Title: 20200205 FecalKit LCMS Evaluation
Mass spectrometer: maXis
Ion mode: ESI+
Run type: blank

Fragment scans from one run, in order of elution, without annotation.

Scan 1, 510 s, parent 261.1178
strong (>30%): 261.1146
medium (5-30%): 109.0368 143.0257 189.0901
weak (<5%): 113.0339 134.0244 138.0802 147.9945 165.0767 178.1053 183.0757 202.1082 205.0274 214.2032

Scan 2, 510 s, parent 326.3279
strong (>30%): 326.3287
medium (5-30%): 76.9726 99.0194 124.9943 153.0330 165.0287 194.0695 229.1776 243.8767 253.0826 255.1021 267.1566 294.0678 324.3065

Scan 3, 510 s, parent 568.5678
strong (>30%): 284.2821 568.5656
medium (5-30%): 237.0921 283.2467 285.2831 310.3033 311.1259 311.2830 312.2808 312.3127 487.4423 523.4567 565.6098 566.5869

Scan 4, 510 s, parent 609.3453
strong (>30%): 609.3397
medium (5-30%): 311.2831 606.5025 607.3168 607.4255
weak (<5%): 102.9852 283.2487 405.1641 422.3411 463.2655 572.3826 591.5293 606.4375 607.4797

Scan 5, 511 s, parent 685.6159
strong (>30%): 120.9890 136.9837 152.9807 407.2951 408.2930 409.2907 667.5920 668.5922 685.6233
medium (5-30%): 118.9708 389.2916 391.2948 643.5898 682.5020

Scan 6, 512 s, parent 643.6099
strong (>30%): 120.9873 136.9847 178.9789
medium (5-30%): 121.9870 122.9851 152.9819 194.9760 281.0991 283.2521 392.2976 602.4954 641.4013 641.4763 641.5975

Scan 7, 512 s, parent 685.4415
strong (>30%): 136.9846 152.9802 389.2848 407.2980 667.5822 685.4341
medium (5-30%): 118.9729 120.9887 391.3006 392.2993 408.2933 415.2936 416.3054 668.6055

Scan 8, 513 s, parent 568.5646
strong (>30%): 284.2820 568.5645
medium (5-30%): 283.2495 310.3086 311.2820 312.3144 565.3584 565.6109 566.6082
weak (<5%): 177.1162 237.0950 302.2843 341.1463 565.3134

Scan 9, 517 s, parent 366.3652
strong (>30%): 284.2841 366.3659
medium (5-30%): 183.0478 184.8646 185.1533 197.0615 221.0589 236.1192 277.1720 285.2859 293.1224 298.8507 311.1349 349.3404

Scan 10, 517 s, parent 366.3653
strong (>30%): 366.3634
medium (5-30%): 83.0539 85.0365 123.0203 137.0350 145.0334 181.0641 193.0201 207.0830 209.0610 237.0934 265.1366 284.2792 326.3464

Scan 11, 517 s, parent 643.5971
strong (>30%): 120.9871 391.2999
medium (5-30%): 118.9715 136.9836 152.9816 170.9945 178.9810 194.9789 254.9851 392.3010 602.4842 641.3300 641.4836 641.5334

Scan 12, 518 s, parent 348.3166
strong (>30%): 348.3152
medium (5-30%): 107.0221 113.0671 124.0218 172.0643 181.0117 196.0719 200.0237 202.9966 204.9307 222.2080 283.1577 284.0060 318.2042

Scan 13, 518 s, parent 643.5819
strong (>30%): 120.9877 643.5861
medium (5-30%): 136.9844 152.9818 154.9951 365.1892 373.2878 391.2973 392.3048 601.4850 602.4892 640.4454 641.4865 641.5593

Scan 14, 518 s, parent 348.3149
strong (>30%): 348.3152
medium (5-30%): 121.0030 123.0170 123.0913 124.0201 197.0582 200.9468 234.0987 238.0789 242.8284 279.0770 289.1218 315.1194 329.1873

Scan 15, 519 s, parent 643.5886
strong (>30%): 120.9872 136.9841 152.9806 391.3028 643.5936
medium (5-30%): 121.9872 178.9817 179.9793 365.1992 373.2927 407.2853 602.4847 641.3246 641.4828

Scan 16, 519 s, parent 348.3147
strong (>30%): 348.3176
medium (5-30%): 82.0955 117.0247 123.0547 193.0642 200.0518 209.0577 245.0282 256.1927 290.1813 308.1490 315.0277 333.1219 333.1512

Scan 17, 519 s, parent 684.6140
strong (>30%): 136.9854 152.9780 407.2926 667.5943 684.6124
medium (5-30%): 120.9885 181.0610 195.0786 389.2809 391.2936 408.2918 643.5836 668.5970 682.5933

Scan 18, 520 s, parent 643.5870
strong (>30%): 120.9876 136.9840 391.2968 643.5883
medium (5-30%): 118.9720 121.9873 170.9920 178.9804 196.9916 365.1908 392.2972 601.4883 641.3171 641.4797

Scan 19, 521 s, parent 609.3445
strong (>30%): 609.3398
medium (5-30%): 283.2541 607.4080
weak (<5%): 111.0518 119.0372 191.0428 311.1240 323.1747 350.1875 371.0947 606.6254 607.3157 607.4648 607.5014

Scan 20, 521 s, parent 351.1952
strong (>30%): 151.0211 177.0690 193.0686 247.1136 293.0948 293.1313 349.1731 349.2577
medium (5-30%): 111.0485 181.0695 239.0824 289.1644 293.0489 305.2059

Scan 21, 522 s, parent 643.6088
strong (>30%): 120.9867 136.9835 152.9797 178.9795 391.2972
medium (5-30%): 122.9867 123.0157 137.9832 263.0873 281.0931 392.3008 641.2761 641.3396 641.4971

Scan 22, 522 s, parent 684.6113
strong (>30%): 407.2945 684.6133
medium (5-30%): 120.9860 136.9828 137.9834 152.9803 389.2813 391.2985 408.2915 667.5987 668.5941 669.5908 681.4705 681.5687

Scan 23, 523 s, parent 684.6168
strong (>30%): 136.9849 407.2976 684.6154
medium (5-30%): 118.9696 120.9904 152.9787 170.9933 389.2826 408.2950 644.5807 667.5843 668.5931 681.4909 682.4900

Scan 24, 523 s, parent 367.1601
strong (>30%): 123.0172 181.0637 365.1385 365.1864
medium (5-30%): 99.0186 177.0636 179.0495 185.0325 222.1015 241.0566 253.0916 291.2512 295.1366 307.1739

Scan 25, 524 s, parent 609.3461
strong (>30%): 609.3401
medium (5-30%): 607.3278
weak (<5%): 181.0271 223.0768 283.2542 284.9914 312.2831 319.1704 335.1665 445.2067 607.2710 607.4049 607.4512 607.5239

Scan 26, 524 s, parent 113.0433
strong (>30%): 113.0441
medium (5-30%): 83.0304
weak (<5%): 88.9708 96.9781 97.9769 109.8737 109.9929

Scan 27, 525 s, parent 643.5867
strong (>30%): 120.9880 643.5858
medium (5-30%): 121.9870 122.9854 136.9834 152.9812 178.9819 181.0754 265.0786 295.1380 365.1886 391.3018 602.4980 641.5735

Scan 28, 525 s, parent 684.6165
strong (>30%): 136.9841 407.2968 684.6180
medium (5-30%): 120.9865 152.9815 161.0257 371.2713 389.2847 391.2976 415.3045 643.5812 667.5796 668.5920 669.5863

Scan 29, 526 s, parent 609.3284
strong (>30%): 84.0565 157.0806 237.0927 238.1038 278.1035 283.2503 311.2853 365.1450 377.3064 385.2469 589.5175 606.3975 607.3251 607.3940

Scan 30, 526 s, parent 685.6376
strong (>30%): 120.9877 136.9834 152.9800 407.2969 667.5814 685.6275
medium (5-30%): 137.9844 153.9794 170.9937 389.2800 391.2935 408.3011 409.2878 668.5880

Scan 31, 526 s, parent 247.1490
strong (>30%): 124.0609
medium (5-30%): 125.0632 206.1220 247.1511
weak (<5%): 80.9171 148.0656 165.0926

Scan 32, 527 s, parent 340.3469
strong (>30%): 338.3318 340.3474
medium (5-30%): 83.0540 97.0724 100.0458 135.0946 142.0954 149.1094 163.1264 226.2023 303.2927 321.3050 322.3082 338.1515

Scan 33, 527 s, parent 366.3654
strong (>30%): 123.0169 349.3353 366.3636
medium (5-30%): 83.0555 97.0717 137.0327 181.1769 191.0526 193.0610 209.0633 284.2890 331.0211 331.3238 364.1632

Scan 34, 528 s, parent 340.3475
strong (>30%): 338.3328 340.3482
medium (5-30%): 97.0732 321.3034
weak (<5%): 81.0383 83.0537 86.0293 95.0572 114.0610 121.0765 128.0830 282.2702 303.2894 322.3107

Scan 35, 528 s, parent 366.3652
strong (>30%): 349.3390 366.3682
medium (5-30%): 81.0374 97.0734 109.0738 111.0511 123.0141 153.1049 191.0588 237.0937 249.1041 291.2216 295.1444 307.1330

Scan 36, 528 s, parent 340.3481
strong (>30%): 338.3322 340.3470
medium (5-30%): 83.0540 321.3069
weak (<5%): 80.9157 81.0378 95.0565 97.0717 121.0732 125.0705 139.0869 153.1041 303.2928 322.3117

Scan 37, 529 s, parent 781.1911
strong (>30%): 781.1888
medium (5-30%): 156.0729 180.9767 266.0916 281.0397 293.1249 301.0550 323.1338 355.0620 357.0641 387.1959 759.7435 777.5549 777.6360

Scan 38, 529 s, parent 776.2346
strong (>30%): 266.9861 271.1713 281.0366 300.0530 355.0590 356.0723 371.0990 372.0906 447.1092 760.6561 773.4062 773.5191 773.5875 773.6783

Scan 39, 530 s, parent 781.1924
strong (>30%): 781.1906
medium (5-30%): 356.0653 357.0561 371.1010 666.5772
weak (<5%): 95.0595 225.0250 285.9984 299.0469 341.0054 373.0909 779.3877 779.5063 779.5949

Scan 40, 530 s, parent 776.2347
strong (>30%): 207.0185 223.0483 266.9857 284.9946 355.0632 356.0653 357.0612 371.0948 372.0967 373.0881 429.0783 445.1152 446.1128 773.6230

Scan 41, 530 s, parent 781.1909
strong (>30%): 781.1919
medium (5-30%): 372.0929
weak (<5%): 225.0277 226.0267 266.9884 281.0390 284.9963 297.0734 355.0640 356.0648 357.0557 371.0957 373.0869 446.1190

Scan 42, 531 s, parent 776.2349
strong (>30%): 266.9859 299.0497 355.0583 371.0928 445.1169
medium (5-30%): 223.0486 225.0251 281.0367 341.0073 356.0608 357.0576 359.0194 372.0973 503.1063

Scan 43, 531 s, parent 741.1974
strong (>30%): 281.0368 299.0500 429.0858 503.1053
medium (5-30%): 149.0225 207.0147 239.0788 282.0434 300.0505 341.0095 355.0601 359.0194 415.0263 504.1037

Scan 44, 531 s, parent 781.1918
strong (>30%): 781.1901
medium (5-30%): 371.0901
weak (<5%): 223.0468 281.0399 282.0382 283.0350 299.0555 355.0561 356.0569 357.0570 360.0216 372.1003 373.0947 446.1115

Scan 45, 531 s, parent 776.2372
strong (>30%): 207.0152 223.0479 281.0383 299.0490 355.0589 356.0609 371.0915 372.0950 445.1176
medium (5-30%): 225.0287 266.9854 284.9950 373.0934 429.0810

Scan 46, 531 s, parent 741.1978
strong (>30%): 281.0388 299.0479 503.1031
medium (5-30%): 147.0438 149.0202 207.0153 221.0659 239.0816 300.0567 341.0040 344.9617 355.0575 359.0284 429.0825

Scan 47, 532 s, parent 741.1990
strong (>30%): 281.0379 299.0504 359.0187 503.1013 504.1054
medium (5-30%): 207.0174 221.0687 239.0819 282.0385 301.0458 355.0533 415.0314 429.0881 505.1070

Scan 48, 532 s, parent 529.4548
strong (>30%): 529.4551
medium (5-30%): 137.0305 190.8831 223.0766 224.1120 237.0969 254.0928 257.0273 394.3815 439.1827 527.2509 527.3494 527.4363 527.4902

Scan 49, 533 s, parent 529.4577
strong (>30%): 529.4559
medium (5-30%): 123.0199 123.0543 125.0328 147.0512 165.1439 184.9513 194.0675 210.0731 210.9815 251.1014 481.4410 527.2757 527.4324

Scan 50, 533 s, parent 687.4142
strong (>30%): 120.9876 136.9842 407.2952 684.6131 685.4384 685.6256 687.4208
medium (5-30%): 152.9804 389.2864 408.2977 409.2882 667.5917 668.6013 685.3281

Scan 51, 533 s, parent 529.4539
strong (>30%): 529.4576
medium (5-30%): 123.0158 173.0566 179.0154 192.0114 211.0701 239.0709 267.1085 281.1328 315.1340 341.1452 469.1496 527.2234 527.4621

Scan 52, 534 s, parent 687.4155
strong (>30%): 407.2908 684.6171 685.4408 685.6199 687.4156
medium (5-30%): 120.9856 136.9854 138.9801 389.2880 391.2949 408.2960 409.2893 667.5930 668.5889

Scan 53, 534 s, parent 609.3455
strong (>30%): 609.3384
medium (5-30%): 607.3297
weak (<5%): 123.0539 124.0568 209.0611 283.2506 289.2461 303.1836 385.1842 606.5472 607.2807 607.3756 607.4141 607.4708

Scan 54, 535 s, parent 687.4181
strong (>30%): 136.9832 407.2946 685.4335 687.4202
medium (5-30%): 120.9860 152.9836 391.2863 408.2959 409.2908 667.6002 668.5900 684.6139 685.3480 685.6202

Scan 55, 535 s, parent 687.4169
strong (>30%): 407.2961 408.2979 667.5817 684.6154 685.4404 685.6191 687.4119
medium (5-30%): 120.9869 136.9851 137.9824 170.9944 389.2793 668.5805 685.5717

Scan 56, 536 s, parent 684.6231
strong (>30%): 136.9849 152.9800 407.2928 684.6169
medium (5-30%): 118.9725 120.9869 153.9803 154.9973 170.9910 389.2884 408.2986 409.2975 415.2996 667.5910

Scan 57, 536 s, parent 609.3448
strong (>30%): 609.3380
medium (5-30%): 607.3242
weak (<5%): 80.9134 209.0630 235.1203 255.2156 281.0997 283.2492 311.2810 331.1818 354.3371 378.2642 607.3748 607.4252

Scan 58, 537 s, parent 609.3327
strong (>30%): 609.3397
medium (5-30%): 283.2503 607.3267
weak (<5%): 114.0456 209.0589 237.0956 281.0031 284.2523 308.1315 325.1045 355.0644 605.9075 606.4022 607.4156

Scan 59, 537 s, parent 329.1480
strong (>30%): 329.1465
medium (5-30%): 90.0600 123.0153 150.0761 162.8863 165.0382 165.0704 165.9706 181.0612 183.0425 191.0092 217.9908 255.1088 327.1678

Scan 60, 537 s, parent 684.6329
strong (>30%): 136.9846 138.9808 152.9818 389.2838 407.2939 408.2961 643.5891 667.5848
medium (5-30%): 118.9715 120.9880 170.9900 391.2908 409.2838 668.5886

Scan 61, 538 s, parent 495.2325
strong (>30%): 193.0613 223.0735 249.1336 268.2856 437.2401 492.5460 493.2266 493.2766 493.3508
medium (5-30%): 181.0629 270.3002 285.1173 449.3860 492.4757

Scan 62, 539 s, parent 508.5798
strong (>30%): 508.5793
medium (5-30%): 506.5595
weak (<5%): 183.0575 186.0707 203.9869 281.1177 311.1349 343.1655 365.1806 435.1996 445.3461 464.2511 505.2712 506.3126

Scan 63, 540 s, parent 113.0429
strong (>30%): 113.0438
medium (5-30%): 83.0287 88.9739 109.9921
weak (<5%): 84.0323 90.9189 98.9739 100.9155

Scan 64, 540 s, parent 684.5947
strong (>30%): 136.9842 152.9807 407.2957
medium (5-30%): 118.9712 120.9887 138.9835 170.9924 389.2835 390.2848 408.2959 409.2965 415.2924 643.5859 667.5800

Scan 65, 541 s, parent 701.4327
strong (>30%): 699.5878 699.6435 701.4300
medium (5-30%): 144.9688 281.0436 371.0945 381.1378 393.2470 409.2003 417.2997 445.1143 698.5771 699.3380 699.4174

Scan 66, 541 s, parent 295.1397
strong (>30%): 237.0988 295.1407
medium (5-30%): 90.9457 137.0328 139.0881 158.9372 209.0610 213.8763 221.0950 233.1388 235.1138 242.0565 293.0887 293.1172

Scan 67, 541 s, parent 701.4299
strong (>30%): 701.4324
medium (5-30%): 237.0929 257.0960 271.1035 293.8642 343.1604 371.0966 372.0954 466.2897 698.6303 699.3883 699.5436 699.6238 699.6769

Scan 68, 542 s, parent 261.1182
strong (>30%): 261.1187
weak (<5%): 107.9398 124.0586 130.9862 157.0981 164.0877 167.0542 187.1352 190.0312 206.1708 218.1016 233.8975 243.0436 245.1501

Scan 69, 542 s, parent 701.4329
strong (>30%): 701.4326
medium (5-30%): 123.0153 699.3058 699.3860 699.5811
weak (<5%): 180.9777 210.0735 225.0293 267.1047 643.5463 685.5963 698.5564 698.9834 699.3527

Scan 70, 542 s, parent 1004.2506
strong (>30%): 181.0641 355.0571 1004.2472
medium (5-30%): 266.9852 267.9824 281.0370 299.0496 360.0181 371.0997 446.1151 517.3846 571.1423 946.7798 1001.8152

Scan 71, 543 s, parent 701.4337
strong (>30%): 701.4310
medium (5-30%): 699.3563 699.5351
weak (<5%): 181.0635 209.0658 225.0233 408.2929 442.3332 644.6046 698.3667 698.4842 699.2401 699.5826 699.6537

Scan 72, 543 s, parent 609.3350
strong (>30%): 609.3405
medium (5-30%): 283.2485 607.3181
weak (<5%): 124.0597 167.1225 181.0594 193.0698 255.1082 295.1393 337.1538 476.2740 571.4687 606.3568 607.4039

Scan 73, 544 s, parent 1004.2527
strong (>30%): 1004.2501
medium (5-30%): 209.0586 209.0948 266.9886 329.1506 355.0577 356.0623 361.0177 363.1802 371.1113 446.1204 447.1133 569.5028 652.6682

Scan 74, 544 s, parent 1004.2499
strong (>30%): 1004.2532
medium (5-30%): 123.0353 184.8698 207.0143 223.0463 283.0343 342.1042 355.0566 358.0574 359.0237 371.0791 429.0919 1000.2910 1002.5351

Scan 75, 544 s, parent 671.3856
strong (>30%): 669.5298 671.3843
medium (5-30%): 116.0338 121.9905 122.9841 228.9910 267.1431 507.4108 516.7787 568.3718 613.5609 645.5908 667.5281 669.3389

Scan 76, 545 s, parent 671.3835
strong (>30%): 669.5269 671.3848
medium (5-30%): 120.9855 123.0140 137.0313 181.0638 339.2171 340.2202 507.4142 508.4206 644.6119 645.5919 669.3334 669.3749

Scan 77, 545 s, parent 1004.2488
strong (>30%): 356.0670 357.0627 1004.2540
medium (5-30%): 147.0427 223.0430 267.9749 282.0423 295.1306 371.0853 372.0943 429.0967 622.7620 1000.8301 1001.8271

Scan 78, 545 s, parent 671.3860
strong (>30%): 671.3829
medium (5-30%): 123.0142 178.9808 339.2157 507.4167 645.5967 669.3262 669.5295
weak (<5%): 111.0520 120.9868 136.9821 235.1151 340.2246 423.2271

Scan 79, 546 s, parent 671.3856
strong (>30%): 671.3848
medium (5-30%): 194.9744 385.1711 507.4088 613.5598 645.5903 668.3541 668.5040 669.3505 669.5333
weak (<5%): 255.1094 339.2191 341.2273 385.1090

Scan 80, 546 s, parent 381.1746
strong (>30%): 379.1605 379.2022 379.2415 381.1794
medium (5-30%): 123.0150 129.0025 140.0419 163.0314 193.0641 206.0800 223.0764 237.0919 293.1168 338.3384

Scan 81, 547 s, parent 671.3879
strong (>30%): 669.5230 671.3887
medium (5-30%): 123.0218 136.9841 339.2160 367.1602 508.4172 645.5842 646.5847 668.5930 669.3207 669.3665 669.4550 669.6094

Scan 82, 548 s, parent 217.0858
strong (>30%): 217.0869
medium (5-30%): 80.9158
weak (<5%): 121.0422 130.0003 135.0130 135.8973 166.0318 175.0970 198.1703 199.0755 215.1165

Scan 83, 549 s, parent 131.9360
strong (>30%): 121.9410 131.9368
medium (5-30%): 86.0656 103.9267
weak (<5%): 90.8727 117.0373 121.9183 123.9442

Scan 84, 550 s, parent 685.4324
strong (>30%): 136.9835 407.2952 667.5928 685.4412
medium (5-30%): 120.9870 170.9894 189.0625 389.2841 390.2858 391.2989 408.2965 668.6004 682.5971 683.5572

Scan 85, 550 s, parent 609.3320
strong (>30%): 609.3381
medium (5-30%): 283.2510
weak (<5%): 123.0141 159.0160 197.1019 254.1265 261.1376 309.1617 323.1351 439.1732 606.4312 606.5554 607.3277 607.4683

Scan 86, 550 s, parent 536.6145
strong (>30%): 536.6098
medium (5-30%): 282.2673 284.3176
weak (<5%): 99.0516 253.2315 279.2585 331.1787 333.1515 363.1760 474.3626 481.2228 495.3409 533.2986 533.3918

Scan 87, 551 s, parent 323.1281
strong (>30%): 80.9143 137.0851 181.0645 191.0539 235.1174 263.1224 321.1200 321.1518 321.1981
medium (5-30%): 81.0385 187.0139 221.1329 265.1632 294.1176

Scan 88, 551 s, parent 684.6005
strong (>30%): 118.9712 136.9841 152.9806 389.2838 407.2925 408.2987 667.5886 668.5840
medium (5-30%): 138.9822 391.2948 409.2987 649.5931 681.5484 682.4910

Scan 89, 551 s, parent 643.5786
strong (>30%): 120.9876 136.9844 137.9836 152.9763 170.9953 178.9795 194.9802 365.1910 391.2993 559.3982 640.3649 641.3791 641.4896
medium (5-30%): 80.9130

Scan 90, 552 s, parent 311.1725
strong (>30%): 93.0413 95.0587 123.0140 137.0343 181.0619 193.0609 237.0969 253.1317 293.2742 309.1145 309.1523 309.1962
medium (5-30%): 221.0957 309.2931

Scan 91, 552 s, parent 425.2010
strong (>30%): 423.1897 423.2184 425.2053
medium (5-30%): 123.0208 149.0382 181.0632 183.0414 209.0636 251.0673 251.1112 363.2061 365.1900 405.2704 423.2574
